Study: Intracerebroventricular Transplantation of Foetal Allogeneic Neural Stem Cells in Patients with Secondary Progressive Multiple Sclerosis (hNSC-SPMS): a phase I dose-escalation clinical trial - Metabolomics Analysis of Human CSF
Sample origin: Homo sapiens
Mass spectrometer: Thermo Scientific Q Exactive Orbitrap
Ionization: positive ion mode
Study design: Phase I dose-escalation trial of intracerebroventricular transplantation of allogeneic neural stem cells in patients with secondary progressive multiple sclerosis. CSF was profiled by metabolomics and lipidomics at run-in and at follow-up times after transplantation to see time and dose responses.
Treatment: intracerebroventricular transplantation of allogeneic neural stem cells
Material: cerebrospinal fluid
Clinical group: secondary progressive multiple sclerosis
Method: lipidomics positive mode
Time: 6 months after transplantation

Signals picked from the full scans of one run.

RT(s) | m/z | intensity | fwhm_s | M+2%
179 | 852.229 | 1.2e5 | 7 | 66
179 | 893.256 | 9.2e4 | 8 | 70
179 | 758.569 | 4.8e4 | 9 | -
179 | 206.028 | 3.0e4 | 30 | -
179 | 817.193 | 2.9e4 | 5 | -
179 | 258.998 | 2.1e4 | 27 | -
180 | 1039.315 | 1.2e5 | 5 | 100
180 | 998.288 | 1.2e5 | 7 | 80
180 | 142.035 | 5.5e4 | 52 | -
180 | 394.346 | 3.9e4 | 8 | -
180 | 305.075 | 2.4e4 | 23 | -
181 | 199.999 | 1.7e5 | 77 | -
181 | 201.063 | 4.7e4 | 40 | -
181 | 322.990 | 3.8e4 | 34 | -
181 | 303.114 | 3.4e4 | 29 | -
181 | 176.983 | 3.4e4 | 61 | -
181 | 203.077 | 3.4e4 | 38 | -
181 | 166.051 | 2.4e4 | 29 | -
181 | 141.983 | 2.3e4 | 51 | -
181 | 300.024 | 2.1e4 | 25 | -
181 | 279.232 | 1.7e4 | 43 | -
182 | 221.123 | 2.3e5 | 71 | -
182 | 179.076 | 5.3e4 | 52 | -
182 | 140.986 | 4.8e4 | 69 | -
182 | 261.155 | 4.5e4 | 44 | -
182 | 260.081 | 3.8e4 | 48 | -
182 | 261.120 | 3.5e4 | 47 | -
182 | 222.005 | 2.8e4 | 40 | -
182 | 198.989 | 2.4e4 | 38 | -
182 | 205.067 | 2.4e4 | 37 | -
182 | 237.065 | 2.2e4 | 16 | -
182 | 162.067 | 1.9e4 | 26 | -
182 | 230.175 | 1.5e4 | 7 | -
184 | 760.585 | 1.4e5 | 8 | -
184 | 326.094 | 9.2e4 | 35 | 27
184 | 367.070 | 5.9e4 | 54 | 29
184 | 363.099 | 1.7e4 | 22 | -
184 | 206.114 | 1.7e4 | 8 | -
185 | 265.168 | 1.1e5 | 48 | -
185 | 216.091 | 4.3e4 | 46 | -
185 | 241.123 | 3.7e4 | 47 | -
185 | 325.023 | 2.4e4 | 42 | -
185 | 227.056 | 1.8e4 | 27 | -
185 | 175.985 | 1.7e4 | 27 | -
186 | 264.172 | 1.3e5 | 44 | -
186 | 202.129 | 3.2e4 | 50 | -
186 | 158.972 | 3.2e4 | 59 | -
186 | 221.099 | 3.1e4 | 56 | -
186 | 228.083 | 2.5e4 | 34 | -
186 | 377.080 | 2.3e4 | 25 | -
188 | 361.102 | 1.4e5 | 37 | -
188 | 303.078 | 7.9e4 | 35 | -
188 | 158.013 | 7.9e4 | 56 | -
188 | 319.055 | 6.6e4 | 37 | -
188 | 235.122 | 5.9e4 | 51 | -
188 | 139.988 | 5.0e4 | 60 | -
188 | 185.086 | 4.6e4 | 56 | -
188 | 195.054 | 2.9e4 | 52 | -
188 | 522.597 | 2.4e4 | 7 | -
188 | 361.077 | 2.3e4 | 26 | -
188 | 183.011 | 2.2e4 | 30 | -
188 | 163.064 | 2.2e4 | 33 | -
188 | 282.014 | 2.2e4 | 17 | -
188 | 358.049 | 1.8e4 | 14 | -
188 | 156.033 | 1.7e4 | 21 | -
189 | 345.125 | 2.7e5 | 37 | 26
189 | 177.044 | 1.6e5 | 48 | -
189 | 199.001 | 1.2e5 | 65 | -
189 | 219.030 | 1.2e5 | 50 | -
189 | 342.071 | 8.0e4 | 37 | -
189 | 241.036 | 7.2e4 | 51 | -
189 | 201.097 | 4.3e4 | 43 | -
189 | 184.057 | 4.2e4 | 43 | -
189 | 258.138 | 2.9e4 | 47 | -
189 | 180.978 | 2.9e4 | 37 | -
189 | 265.143 | 2.4e4 | 108 | -
189 | 319.092 | 2.3e4 | 22 | -
189 | 610.184 | 2.2e4 | 38 | -
189 | 187.056 | 2.2e4 | 26 | -
189 | 201.108 | 2.1e4 | 37 | -
189 | 361.041 | 2.0e4 | 22 | -
189 | 180.045 | 1.9e4 | 10 | -
189 | 519.344 | 1.9e4 | 12 | -
189 | 226.109 | 1.8e4 | 18 | -
189 | 419.226 | 1.7e4 | 10 | -
190 | 263.134 | 8.8e4 | 51 | -
190 | 221.087 | 4.7e4 | 57 | -
190 | 200.997 | 4.6e4 | 80 | -
190 | 285.066 | 2.4e4 | 30 | -
190 | 280.151 | 2.3e4 | 35 | -
190 | 284.047 | 2.3e4 | 31 | -
192 | 721.507 | 2.2e5 | 8 | 17
192 | 750.558 | 1.2e5 | 7 | -
192 | 175.064 | 7.5e4 | 47 | -
192 | 680.480 | 6.7e4 | 9 | -
192 | 237.101 | 5.6e4 | 57 | -
192 | 158.049 | 5.2e4 | 47 | -
192 | 247.114 | 5.1e4 | 38 | -
192 | 764.574 | 4.6e4 | 8 | -
192 | 223.121 | 3.7e4 | 57 | -
